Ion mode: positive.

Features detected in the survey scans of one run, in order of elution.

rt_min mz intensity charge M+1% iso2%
12.08 184.987 5.6e1 - - -
12.08 121.962 4.3e1 - - -
12.09 440.359 9.6e1 - - -
12.13 401.286 4.4e1 - - -
12.17 440.354 1.1e2 - - -
12.17 498.402 5.2e1 - - -
12.19 366.319 5.0e1 - - -
12.23 130.007 4.9e1 - - -
12.25 572.436 8.8e1 1 40 -
12.26 528.411 1.2e2 - - -
12.26 410.347 7.8e1 - - -
12.27 379.307 6.0e1 - - -
12.28 396.335 7.2e1 - - -
12.28 485.385 4.3e1 - - -
12.30 440.357 1.3e2 - - -
12.30 498.396 6.8e1 - - -
12.32 484.384 1.5e2 - - -
12.32 454.372 7.9e1 - - -
12.33 423.338 4.6e1 - - -
12.35 335.279 7.3e1 - - -
12.35 396.330 7.1e1 - - -
12.35 184.984 5.6e1 - - -
12.36 556.438 5.0e1 - - -
12.41 121.959 4.8e1 - - -
12.41 158.963 8.3e1 - - -
12.44 158.005 6.5e1 - - -
12.48 440.364 7.0e1 - - -
12.50 182.955 6.0e1 1 20 -
12.50 141.922 4.4e1 - - -
12.50 130.965 4.3e1 - - -
12.54 440.353 5.7e1 - - -
12.57 556.438 5.5e1 - - -
12.60 113.964 4.9e1 - - -
12.65 184.988 5.4e1 - - -
12.68 182.960 6.9e1 - - -
12.68 556.446 5.0e1 - - -
12.68 512.416 4.9e1 - - -
12.69 454.374 4.4e1 - - -
12.70 512.411 5.7e1 - - -
12.74 110.018 4.7e1 - - -
12.76 396.341 4.6e1 - - -
12.78 149.023 1.3e2 - - -
12.79 151.951 8.0e1 - - -
12.85 228.234 4.8e1 - - -
12.87 182.960 7.8e1 - - -
12.88 139.989 7.9e1 - - -
12.90 153.954 5.5e1 - - -
12.90 154.971 5.0e1 - - -
12.91 186.973 4.7e1 - - -
12.93 634.449 4.4e1 - - -
12.95 468.379 4.4e1 - - -
12.96 512.405 5.6e1 - - -
12.96 149.024 5.0e1 - - -
12.96 396.346 4.7e1 - - -
12.97 678.475 4.4e1 - - -
13.00 468.387 5.2e1 - - -
13.02 186.982 4.8e1 - - -
13.06 590.425 5.0e1 1 42 -
13.07 139.989 8.2e1 - - -
13.08 528.406 5.9e1 - - -
13.10 410.358 5.5e1 1 33 -
13.12 141.923 4.3e1 - - -
13.15 151.950 6.6e1 - - -
13.17 396.349 4.9e1 - - -
13.17 440.363 5.5e1 - - -
13.18 228.230 4.8e1 - - -
13.20 546.398 5.5e1 - - -
13.22 634.452 5.4e1 1 47 -
13.22 424.370 4.8e1 - - -
13.23 410.370 5.9e1 - - -
13.23 614.483 4.5e1 - - -
13.23 182.958 8.5e1 - - -
13.24 143.962 5.4e1 - - -
13.24 396.339 4.6e1 - - -
13.24 149.023 4.3e1 - - -
13.26 141.983 4.6e1 - - -
13.27 182.961 8.2e1 - - -
13.29 153.951 6.8e1 - - -
13.29 410.357 5.7e1 - - -
13.29 158.003 5.0e1 - - -
13.29 484.387 4.9e1 - - -
13.30 528.417 4.9e1 - - -
13.32 140.996 4.5e1 - - -
13.35 186.978 4.9e1 - - -
13.38 141.922 4.5e1 - - -
13.39 103.506 7.0e1 - - -
13.41 410.363 5.4e1 - - -
13.43 484.384 6.3e1 - - -
13.43 570.456 4.9e1 - - -
13.44 139.990 9.6e1 - - -
13.44 151.951 9.0e1 - - -
13.45 526.425 5.3e1 1 30 -
13.47 396.346 4.5e1 - - -
13.47 440.352 4.4e1 - - -
13.50 254.247 4.3e1 - - -
13.52 422.376 4.7e1 - - -
13.55 484.391 5.4e1 - - -
13.56 104.508 5.4e1 - - -
13.56 140.995 4.7e1 - - -
13.56 658.508 6.4e1 1 25 -
13.56 396.339 5.5e1 - - -
13.56 454.380 4.5e1 - - -
13.57 639.287 6.3e1 - - -
13.57 614.479 4.9e1 - - -
13.59 482.403 5.1e1 - - -
13.59 158.964 4.5e1 - - -
13.60 440.357 6.0e1 - - -
13.61 336.323 9.5e1 - - -
13.61 526.430 5.3e1 - - -
13.62 528.406 4.6e1 - - -
13.63 143.962 5.3e1 - - -
13.64 139.926 5.7e1 - - -
13.64 834.626 4.4e1 - - -
13.66 425.210 4.4e1 - - -
13.67 329.157 5.1e1 - - -
13.67 104.506 5.0e1 - - -
13.68 436.393 5.0e1 - - -
13.69 403.233 8.3e1 - - -
13.69 180.952 4.5e1 - - -
13.70 639.282 7.7e1 1 54 -
13.70 440.364 6.1e1 - - -
13.71 336.325 1.2e2 - - -
13.71 438.387 5.6e1 - - -
13.73 482.401 5.2e1 - - -
13.74 746.556 8.0e1 - - -
13.77 186.985 4.8e1 - - -
13.77 263.236 4.4e1 - - -
13.78 422.373 4.4e1 - - -
13.79 143.960 6.4e1 - - -
13.79 703.547 4.4e1 - - -
13.81 396.344 4.5e1 - - -
13.83 424.374 7.5e1 - - -
13.84 834.613 6.3e1 - - -
13.85 702.538 9.9e1 - - -
13.86 410.358 6.7e1 - - -
13.86 556.434 4.7e1 - - -
13.88 182.960 1.1e2 1 19 -
13.88 572.450 4.5e1 - - -
13.89 468.385 4.7e1 - - -
13.89 526.430 7.8e1 - - -
13.92 141.984 5.9e1 - - -
13.92 512.417 4.5e1 - - -
13.94 182.957 9.7e1 - - -
13.94 790.592 7.5e1 - - -
13.94 424.375 7.3e1 - - -
13.94 186.982 6.3e1 - - -
13.94 615.483 4.5e1 - - -
13.94 747.564 4.3e1 - - -
13.94 280.263 1.5e2 1 26 -
13.94 452.407 6.6e1 - - -
13.94 615.493 4.8e1 - - -
13.94 512.408 4.6e1 - - -
13.94 464.421 4.2e1 - - -
13.95 263.239 5.6e1 - - -
13.97 410.354 6.8e1 - - -
13.98 482.404 8.2e1 - - -
13.98 140.995 5.7e1 - - -
13.99 658.513 1.3e2 - - -
13.99 746.565 9.9e1 - - -
13.99 297.082 5.7e1 - - -
13.99 702.537 1.2e2 - - -
14.00 463.134 5.8e1 - - -
14.00 422.376 4.7e1 - - -
14.00 498.398 4.3e1 - - -
14.01 440.361 5.7e1 - - -
14.01 465.391 4.6e1 - - -
14.02 703.550 5.1e1 - - -
14.02 190.980 4.5e1 - - -
14.03 182.961 9.9e1 - - -
14.03 438.387 9.1e1 - - -
14.03 396.337 4.6e1 - - -
14.04 790.586 6.2e1 - - -
14.05 140.994 6.3e1 - - -
14.05 659.516 5.2e1 - - -
14.05 421.349 4.5e1 - - -
14.05 615.488 6.0e1 - - -
14.06 408.361 5.8e1 - - -
14.06 527.435 5.5e1 - - -
14.09 658.510 1.3e2 - - -
14.10 436.390 5.2e1 - - -
14.10 335.274 4.9e1 - - -
14.12 746.562 7.7e1 1 51 -
14.12 153.951 6.2e1 - - -
14.12 450.405 5.9e1 - - -
14.12 426.405 4.7e1 - - -
14.14 102.507 1.2e2 - - -
14.15 570.460 1.4e2 - - -
14.15 526.430 1.3e2 - - -
14.15 352.319 1.0e2 - - -
14.15 465.402 4.7e1 - - -
14.16 436.393 4.4e1 - - -
14.18 702.534 9.6e1 - - -
14.18 371.102 8.3e1 1 36 32
14.18 297.084 6.9e1 - - -
14.18 243.884 4.3e1 - - -
14.19 149.954 1.3e2 - - -
14.19 445.119 1.0e2 - - -
14.19 151.951 8.2e1 - - -
14.19 356.385 5.6e1 - - -
14.19 446.124 5.4e1 - - -
14.19 476.420 4.5e1 - - -
14.20 572.452 5.7e1 - - -
14.20 703.551 5.3e1 - - -
14.20 496.413 5.0e1 - - -
14.20 422.371 4.5e1 - - -
14.20 426.409 4.3e1 - - -
14.21 366.319 4.3e1 - - -
14.21 377.325 4.6e1 - - -
14.22 496.425 5.0e1 - - -
14.23 182.962 1.0e2 - - -
14.23 141.986 6.4e1 - - -
14.23 466.424 5.7e1 - - -
14.23 440.355 5.6e1 - - -
14.23 487.359 5.2e1 - - -
14.23 512.411 4.6e1 - - -
14.24 352.321 1.2e2 - - -
14.26 484.388 7.5e1 - - -
14.26 186.981 6.0e1 - - -
14.26 453.414 5.2e1 - - -
14.26 335.277 4.5e1 - - -
14.26 498.402 4.4e1 - - -
14.27 424.380 6.6e1 - - -
14.27 401.290 4.3e1 - - -
14.27 529.434 4.2e1 - - -
14.27 482.408 1.1e2 - - -
14.27 616.480 4.3e1 - - -
14.28 661.225 1.0e2 1 43 -
14.28 528.415 7.3e1 - - -
14.28 476.419 5.7e1 - - -
14.28 180.952 4.6e1 - - -
14.31 450.409 5.8e1 - - -
14.32 462.407 4.7e1 - - -
14.32 408.359 6.2e1 - - -
14.33 464.421 6.9e1 - - -
14.34 182.959 1.0e2 - - -
14.34 466.424 5.9e1 - - -
14.34 443.336 5.5e1 - - -
14.34 141.923 5.1e1 - - -
14.34 584.467 4.9e1 - - -
14.34 540.436 4.7e1 - - -
14.35 436.394 4.4e1 - - -
14.37 121.961 4.4e1 - - -
14.38 408.365 7.0e1 - - -
14.38 572.447 6.3e1 - - -
14.38 571.467 4.8e1 - - -
14.39 614.481 1.1e2 - - -
14.39 702.536 8.4e1 - - -
14.39 496.432 6.3e1 - - -
14.39 468.377 4.7e1 - - -
14.40 352.319 4.8e1 - - -
14.41 528.411 8.2e1 - - -
14.42 423.354 4.9e1 - - -
14.42 426.404 4.9e1 - - -
14.42 102.128 4.3e1 - - -
14.43 450.400 6.6e1 - - -
14.43 394.346 4.7e1 - - -
14.43 438.392 1.0e2 - - -
14.43 427.383 6.3e1 - - -
14.43 243.886 4.9e1 - - -
14.44 529.437 4.6e1 - - -
14.46 424.376 7.1e1 - - -
14.46 572.444 5.9e1 - - -
14.46 465.406 5.5e1 - - -
14.46 366.323 4.3e1 - - -
14.47 527.442 5.0e1 - - -
14.47 462.404 4.7e1 - - -
14.47 396.334 4.4e1 - - -
14.48 496.413 5.4e1 - - -
14.49 452.409 1.2e2 - - -
14.49 454.371 5.2e1 - - -
14.49 426.407 4.4e1 - - -
14.49 615.487 4.9e1 - - -
14.51 746.571 5.1e1 - - -
14.51 542.432 5.1e1 - - -
14.51 180.956 4.8e1 - - -
14.52 655.279 6.3e1 - - -
14.52 408.362 5.8e1 - - -
14.52 490.440 5.7e1 - - -
14.52 443.334 5.3e1 - - -
14.52 480.455 5.3e1 - - -
14.52 487.366 4.5e1 - - -
14.53 464.425 7.3e1 - - -
14.54 540.447 4.8e1 - - -
14.54 223.989 7.1e1 - - -
14.55 186.980 7.0e1 - - -
14.55 426.399 5.2e1 - - -
14.55 174.960 5.0e1 - - -
14.56 572.452 6.4e1 - - -
14.57 410.356 7.1e1 - - -
14.57 478.437 6.9e1 - - -
14.58 182.960 9.4e1 - - -
14.58 498.397 6.3e1 - - -
14.58 480.447 5.8e1 - - -
14.59 102.128 5.0e1 - - -
14.59 512.414 4.9e1 - - -
14.60 790.588 4.3e1 - - -
14.60 483.419 4.2e1 - - -
14.60 141.984 6.9e1 - - -
14.60 352.315 4.3e1 - - -
14.61 526.435 9.1e1 - - -
14.61 401.289 4.4e1 - - -
14.61 440.430 4.3e1 - - -
14.62 482.410 9.6e1 - - -
14.63 639.310 1.3e2 - - -
14.63 423.349 5.2e1 - - -
14.63 556.448 5.1e1 - - -
14.63 481.454 4.3e1 - - -
14.64 780.249 5.9e1 - - -
14.64 422.367 5.0e1 - - -
14.64 524.506 4.9e1 - - -
14.64 656.326 4.8e1 - - -
14.64 426.407 4.8e1 - - -
14.65 466.429 9.7e1 - - -
14.65 721.369 7.6e1 1 53 -
14.65 504.449 6.4e1 - - -
14.65 453.417 5.9e1 - - -
14.65 366.316 5.0e1 - - -
14.65 659.296 4.8e1 - - -
14.65 534.497 4.3e1 - - -
14.65 658.517 8.6e1 1 46 -
14.65 536.516 4.5e1 - - -
14.65 668.353 4.2e1 - - -
14.66 639.305 1.5e2 - - -
14.66 478.441 7.9e1 - - -
14.66 410.356 6.8e1 - - -
14.66 436.391 4.3e1 - - -
14.68 570.466 1.1e2 1 40 -
14.68 445.332 5.7e1 - - -
14.68 408.362 5.6e1 - - -
14.69 468.451 7.0e1 - - -
14.69 722.385 4.7e1 - - -
14.69 409.359 4.3e1 - - -
14.70 257.267 1.6e2 - - -
14.70 482.424 1.1e2 - - -
14.70 498.407 6.7e1 - - -
14.70 243.884 6.2e1 - - -
14.70 450.405 5.8e1 - - -
14.70 428.416 4.6e1 - - -
14.71 780.248 8.8e1 - - -
14.71 636.297 8.2e1 - - -
14.71 724.373 8.1e1 - - -
14.71 738.382 5.9e1 - - -
14.71 388.136 5.3e1 2 59 -
14.72 655.335 1.5e2 - - -
14.72 721.377 9.9e1 - - -
14.72 141.986 7.7e1 - - -
14.72 640.298 6.0e1 - - -
14.72 465.406 5.8e1 - - -
14.72 512.416 5.4e1 - - -
14.72 462.407 4.8e1 - - -
14.73 526.432 1.1e2 - - -
14.73 696.342 6.1e1 - - -
14.73 367.621 5.2e1 - - -
14.73 407.334 4.6e1 - - -
14.74 530.461 5.5e1 - - -
14.74 479.436 5.4e1 - - -
14.75 484.389 9.7e1 - - -
14.75 469.320 5.2e1 - - -
14.75 453.411 4.7e1 - - -
14.75 456.447 4.5e1 - - -
14.76 548.515 5.6e1 - - -
14.76 411.357 4.3e1 - - -
14.76 410.351 7.6e1 - - -
14.77 445.327 5.5e1 - - -
14.77 422.365 4.8e1 - - -
14.77 527.431 4.7e1 - - -
14.79 396.333 5.1e1 - - -
14.79 435.357 4.3e1 - - -
14.80 600.469 5.0e1 - - -
14.81 702.544 6.8e1 - - -
14.81 576.542 5.2e1 - - -
14.81 746.559 5.1e1 - - -
14.81 554.558 4.7e1 - - -
14.82 438.390 9.6e1 - - -
14.82 494.470 8.6e1 - - -
14.82 540.444 6.7e1 - - -
14.82 604.571 4.6e1 - - -
14.82 534.491 4.6e1 - - -
14.82 608.603 4.6e1 - - -
14.82 570.464 1.0e2 - - -
14.82 454.372 5.6e1 - - -
14.82 536.517 5.4e1 - - -
14.82 592.583 4.8e1 - - -
14.82 462.402 4.3e1 - - -
14.83 563.542 1.4e2 - - -
14.83 658.508 8.6e1 - - -
14.83 424.374 7.5e1 - - -
14.83 542.448 6.4e1 - - -
14.83 153.951 6.0e1 - - -
14.83 435.363 5.4e1 - - -
14.83 470.462 5.4e1 - - -
14.83 616.473 5.0e1 - - -
14.83 451.384 5.0e1 - - -
14.84 440.355 8.3e1 - - -
14.84 390.197 7.2e1 - - -
14.84 516.448 6.1e1 - - -
14.84 366.320 6.0e1 - - -
14.84 426.403 5.5e1 - - -
14.84 526.530 4.9e1 - - -
14.84 580.567 4.9e1 - - -
